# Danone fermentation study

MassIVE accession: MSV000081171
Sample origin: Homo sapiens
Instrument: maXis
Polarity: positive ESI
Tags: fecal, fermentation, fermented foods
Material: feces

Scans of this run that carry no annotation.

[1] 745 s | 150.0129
    m=105.0332 h=100
    m=106.0336 h=22
    m=122.0180 h=11
    m=131.9718 h=9
    m=148.0736 h=10
    m=150.0118 h=22

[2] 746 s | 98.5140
    m=87.0039 h=100
    m=88.0213 h=9
    m=90.0078 h=7
    m=90.9477 h=28
    m=96.0097 h=62
    m=97.0079 h=8

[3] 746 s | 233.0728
    m=95.0480 h=36
    m=105.0318 h=100
    m=145.9451 h=19
    m=157.0126 h=23
    m=172.1816 h=18
    m=181.0074 h=34
    m=186.9319 h=21
    m=194.9480 h=37
    m=197.0097 h=94
    m=209.0623 h=27
    m=211.9339 h=35
    m=213.0759 h=30
    m=215.0278 h=83
    m=218.0688 h=37
    m=228.9536 h=20
    m=229.9427 h=16

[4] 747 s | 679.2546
    m=149.0618 h=3
    m=242.9871 h=3
    m=337.1052 h=62
    m=338.0898 h=4
    m=338.1094 h=7
    m=339.0887 h=3
    m=364.9251 h=5
    m=365.0493 h=6
    m=365.1369 h=100
    m=365.1920 h=3
    m=366.1364 h=28
    m=367.1236 h=9
    m=400.7399 h=3
    m=471.8890 h=5
    m=475.8901 h=3
    m=478.6613 h=9
    m=486.8604 h=3
    m=508.8318 h=3
    m=522.7848 h=3
    m=534.7046 h=3
    m=536.2186 h=3
    m=570.7535 h=4
    m=587.0859 h=4
    m=603.6517 h=3
    m=611.5879 h=5
    m=612.8597 h=4
    m=630.5885 h=3
    m=630.6664 h=3

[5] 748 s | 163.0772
    m=80.9426 h=3
    m=105.0005 h=6
    m=105.0333 h=76
    m=115.9676 h=3
    m=119.9764 h=3
    m=121.0033 h=4
    m=125.9516 h=4
    m=140.9863 h=6
    m=150.9901 h=6
    m=163.0755 h=100

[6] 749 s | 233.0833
    m=105.0341 h=100
    m=106.0337 h=33
    m=142.9729 h=23
    m=143.0407 h=49
    m=148.9883 h=18
    m=149.9879 h=20
    m=163.0762 h=21
    m=167.9489 h=22
    m=170.9175 h=47
    m=177.0040 h=19
    m=177.9444 h=21
    m=188.9239 h=27
    m=192.9109 h=19
    m=197.0156 h=27
    m=199.9219 h=29
    m=206.9338 h=30
    m=209.0631 h=28
    m=211.9348 h=25
    m=212.9330 h=17
    m=217.1039 h=26
    m=219.9509 h=26
    m=227.0287 h=22

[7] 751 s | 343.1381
    m=78.8831 h=3
    m=105.0335 h=26
    m=106.0385 h=6
    m=149.0583 h=3
    m=163.0299 h=2
    m=163.0739 h=100
    m=164.0788 h=16
    m=208.1051 h=2
    m=221.9888 h=3
    m=267.9875 h=2
    m=284.0262 h=2
    m=301.0150 h=3
    m=318.9233 h=3
    m=322.0666 h=3

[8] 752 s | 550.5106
    m=115.9621 h=12
    m=133.9705 h=18
    m=146.0211 h=7
    m=151.0390 h=9
    m=191.0104 h=7
    m=215.0176 h=7
    m=229.9290 h=9
    m=233.0775 h=10
    m=234.0816 h=7
    m=300.8762 h=8
    m=332.9629 h=11
    m=337.1077 h=100
    m=338.1055 h=24
    m=352.9985 h=7
    m=356.7430 h=14
    m=398.8226 h=7
    m=411.9500 h=8
    m=480.9974 h=8
    m=486.8441 h=9
    m=493.9757 h=7
    m=501.9370 h=9
    m=512.3071 h=9
    m=526.9483 h=8
    m=526.9926 h=49
    m=527.4962 h=12
    m=527.9862 h=12
    m=528.9874 h=9
    m=537.0113 h=19

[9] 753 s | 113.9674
    m=90.0005 h=9
    m=90.9481 h=55
    m=91.9477 h=9
    m=99.0049 h=5
    m=100.9414 h=28
    m=108.9574 h=28
    m=113.9637 h=100

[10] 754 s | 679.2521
    m=149.0584 h=2
    m=256.9568 h=3
    m=285.2800 h=4
    m=314.9056 h=3
    m=337.1034 h=38
    m=338.1043 h=10
    m=339.1079 h=3
    m=350.0476 h=4
    m=365.1357 h=100
    m=366.1396 h=20
    m=470.0788 h=3
    m=471.0562 h=3
    m=490.8431 h=4
    m=495.9533 h=3
    m=499.8965 h=3
    m=502.7962 h=4
    m=509.6991 h=3
    m=509.8100 h=4
    m=557.3541 h=3
    m=572.4949 h=3
    m=573.8774 h=3
    m=601.8582 h=3
    m=605.2313 h=8
    m=623.6768 h=3
    m=624.9530 h=4
    m=646.2722 h=4
    m=656.8824 h=3
    m=670.9960 h=4

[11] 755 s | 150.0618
    m=99.0026 h=7
    m=104.9789 h=6
    m=105.0342 h=100
    m=106.0358 h=11
    m=122.0209 h=10
    m=126.9732 h=10
    m=128.0208 h=5
    m=133.0657 h=7
    m=140.9491 h=8
    m=147.8292 h=8
    m=148.1766 h=4
    m=150.0619 h=40

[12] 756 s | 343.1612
    m=105.0347 h=31
    m=106.0366 h=2
    m=149.0607 h=3
    m=163.0301 h=2
    m=163.0733 h=100
    m=164.0777 h=11
    m=246.9987 h=3
    m=277.8372 h=2
    m=282.0350 h=3
    m=287.8693 h=2
    m=309.0648 h=3
    m=315.8822 h=4
    m=316.8716 h=3
    m=323.1763 h=2
    m=326.0280 h=2

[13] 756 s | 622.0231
    m=247.0248 h=6
    m=265.9273 h=7
    m=309.9694 h=9
    m=314.7850 h=8
    m=330.0254 h=6
    m=338.2960 h=8
    m=352.7177 h=6
    m=356.9552 h=8
    m=358.8309 h=6
    m=365.1364 h=10
    m=410.7298 h=7
    m=428.8651 h=6
    m=431.2509 h=11
    m=434.0804 h=11
    m=443.9627 h=7
    m=455.9911 h=6
    m=472.9175 h=6
    m=485.0832 h=7
    m=496.3813 h=7
    m=497.9205 h=6
    m=499.4121 h=7
    m=514.6837 h=6
    m=527.0728 h=6
    m=540.0148 h=6
    m=558.0281 h=7
    m=573.5314 h=6
    m=573.7171 h=8
    m=622.0266 h=100

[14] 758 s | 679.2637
    m=111.8443 h=6
    m=149.0539 h=5
    m=230.9887 h=4
    m=258.8716 h=6
    m=316.1240 h=6
    m=322.0234 h=4
    m=337.0336 h=4
    m=337.1063 h=64
    m=338.1088 h=14
    m=363.0771 h=5
    m=364.1249 h=5
    m=365.0684 h=7
    m=365.1342 h=100
    m=366.1384 h=43
    m=384.3712 h=4
    m=409.9025 h=5
    m=444.3947 h=6
    m=495.8195 h=4
    m=507.7841 h=5
    m=516.8776 h=4
    m=536.8549 h=4
    m=548.7731 h=6
    m=555.8855 h=5
    m=606.4044 h=5
    m=616.9127 h=4
    m=625.7911 h=6
    m=632.9550 h=5
    m=677.4541 h=4

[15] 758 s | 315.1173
    m=105.0331 h=10
    m=149.0591 h=100
    m=150.0623 h=13

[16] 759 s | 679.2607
    m=149.0555 h=3
    m=337.0387 h=3
    m=337.1058 h=46
    m=338.1051 h=6
    m=339.1250 h=2
    m=358.8326 h=3
    m=361.7105 h=3
    m=364.2521 h=3
    m=365.1362 h=100
    m=366.1434 h=21
    m=367.0905 h=2
    m=367.1547 h=4
    m=368.1509 h=2
    m=376.4531 h=3
    m=403.8513 h=2
    m=418.7292 h=3
    m=423.7657 h=3
    m=430.7975 h=4
    m=452.0601 h=5
    m=474.9175 h=3
    m=484.8835 h=3
    m=516.8911 h=4
    m=542.9949 h=3
    m=580.7079 h=3
    m=583.8970 h=3
    m=611.8557 h=4
    m=621.8234 h=3
    m=636.1384 h=3

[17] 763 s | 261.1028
    m=186.8964 h=96
    m=190.9641 h=63
    m=237.9442 h=100
    m=238.8837 h=100
    m=239.0696 h=89
    m=241.8786 h=67

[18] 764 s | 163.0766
    m=105.0320 h=38
    m=106.0375 h=5
    m=112.0288 h=9
    m=117.0592 h=8
    m=118.9957 h=8
    m=145.0145 h=11
    m=149.9363 h=5
    m=163.0757 h=100

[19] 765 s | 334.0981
    m=105.0331 h=9
    m=149.0588 h=100
    m=150.0628 h=21
    m=151.0630 h=2
    m=151.0961 h=2
    m=169.0265 h=2
    m=196.0175 h=2
    m=236.8530 h=3
    m=242.8696 h=2
    m=274.1601 h=2
    m=295.0509 h=3
    m=316.1334 h=3
    m=321.3822 h=3
    m=324.9262 h=3

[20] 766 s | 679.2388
    m=163.0738 h=3
    m=192.8628 h=3
    m=243.1003 h=4
    m=333.0260 h=3
    m=335.0519 h=3
    m=337.0209 h=4
    m=337.0653 h=5
    m=337.1022 h=44
    m=338.1085 h=4
    m=352.1136 h=3
    m=365.1368 h=100
    m=365.2048 h=8
    m=366.1078 h=4
    m=366.1383 h=25
    m=366.8257 h=3
    m=367.1531 h=4
    m=399.1165 h=3
    m=405.0121 h=3
    m=417.7502 h=4
    m=442.6942 h=3
    m=449.7978 h=3
    m=462.0094 h=3
    m=473.0582 h=3
    m=574.8648 h=3
    m=608.6643 h=3
    m=610.0079 h=3
    m=652.9539 h=4
    m=659.6512 h=3

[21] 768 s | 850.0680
    m=132.9847 h=8
    m=164.9593 h=8
    m=183.9579 h=7
    m=227.9216 h=7
    m=265.0290 h=13
    m=308.9557 h=7
    m=319.9285 h=11
    m=398.8080 h=7
    m=420.8966 h=11
    m=477.8609 h=13
    m=521.3073 h=10
    m=544.5612 h=8
    m=562.2855 h=8
    m=563.9689 h=9
    m=602.5676 h=8
    m=614.8544 h=7
    m=635.9928 h=9
    m=651.5616 h=8
    m=657.0092 h=12
    m=668.0988 h=11
    m=676.9954 h=10
    m=762.3011 h=7
    m=807.9370 h=13
    m=808.0010 h=100
    m=808.9451 h=7
    m=809.0066 h=37
    m=824.2787 h=11
    m=846.2966 h=7

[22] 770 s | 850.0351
    m=129.9807 h=6
    m=212.9707 h=6
    m=236.9544 h=8
    m=267.0179 h=5
    m=319.9390 h=5
    m=346.9783 h=5
    m=388.9779 h=6
    m=401.9454 h=5
    m=407.0532 h=8
    m=471.9604 h=10
    m=473.7534 h=5
    m=523.7792 h=6
    m=542.6224 h=7
    m=566.8646 h=5
    m=566.9614 h=8
    m=568.3392 h=5
    m=598.7787 h=5
    m=622.2631 h=6
    m=675.9796 h=8
    m=676.0156 h=8
    m=676.9775 h=5
    m=706.7828 h=6
    m=740.7526 h=6
    m=766.9998 h=5
    m=771.1311 h=5
    m=807.9975 h=100
    m=809.6206 h=7
    m=817.4898 h=5

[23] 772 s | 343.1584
    m=105.0331 h=30
    m=132.9727 h=2
    m=149.0591 h=9
    m=159.0269 h=3
    m=162.9801 h=3
    m=163.0165 h=2
    m=163.0747 h=100
    m=164.0792 h=18
    m=215.0230 h=3
    m=223.0413 h=2
    m=248.8697 h=3
    m=253.0145 h=2
    m=258.9433 h=3
    m=274.1807 h=3
    m=274.8533 h=2
    m=300.1650 h=2
    m=300.8856 h=2
    m=313.0611 h=2
    m=327.1977 h=2

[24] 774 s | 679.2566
    m=83.0243 h=3
    m=105.0351 h=4
    m=164.0797 h=3
    m=267.0451 h=3
    m=274.9312 h=2
    m=283.0273 h=4
    m=290.9598 h=4
    m=311.0610 h=2
    m=337.0486 h=4
    m=337.1030 h=64
    m=338.1076 h=13
    m=339.1162 h=3
    m=346.8604 h=2
    m=365.1356 h=100
    m=366.1395 h=43
    m=369.2836 h=2
    m=381.0453 h=3
    m=443.2413 h=2
    m=450.9444 h=3
    m=473.7571 h=3
    m=478.7404 h=2
    m=503.9602 h=4
    m=535.0502 h=2
    m=544.8120 h=2
    m=553.8248 h=2
    m=555.0649 h=3
    m=578.1335 h=3
    m=640.8220 h=4

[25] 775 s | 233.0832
    m=83.0258 h=36
    m=105.0325 h=100
    m=122.9717 h=22
    m=147.8103 h=49
    m=165.0189 h=28
    m=197.0116 h=33
    m=207.7654 h=21
    m=208.7703 h=20
    m=209.0300 h=20
    m=209.0522 h=30
    m=209.9162 h=20
    m=216.0238 h=18
    m=219.0112 h=18
    m=227.9614 h=16

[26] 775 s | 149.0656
    m=98.9991 h=12
    m=105.0339 h=100
    m=132.0007 h=12

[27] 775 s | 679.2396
    m=79.0250 h=4
    m=252.9949 h=3
    m=267.0994 h=3
    m=281.1666 h=3
    m=298.7223 h=4
    m=336.9317 h=7
    m=337.1026 h=58
    m=338.1009 h=6
    m=339.1042 h=3
    m=360.8050 h=4
    m=363.2487 h=5
    m=365.1360 h=100
    m=365.1997 h=3
    m=365.9760 h=4
    m=366.1373 h=17
    m=367.1041 h=3
    m=387.0525 h=3
    m=392.0044 h=3
    m=432.9883 h=3
    m=484.6615 h=3
    m=501.9646 h=3
    m=516.6856 h=3
    m=532.3923 h=3
    m=544.3518 h=3
    m=548.3185 h=4
    m=564.0642 h=3
    m=598.9396 h=3
    m=637.5461 h=4

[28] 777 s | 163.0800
    m=80.9425 h=8
    m=103.9410 h=12
    m=105.0332 h=100
    m=116.9646 h=8
    m=117.9771 h=6
    m=118.9988 h=7
    m=121.0512 h=6
    m=121.1029 h=11
    m=121.9536 h=5
    m=130.0458 h=9
    m=138.9823 h=7
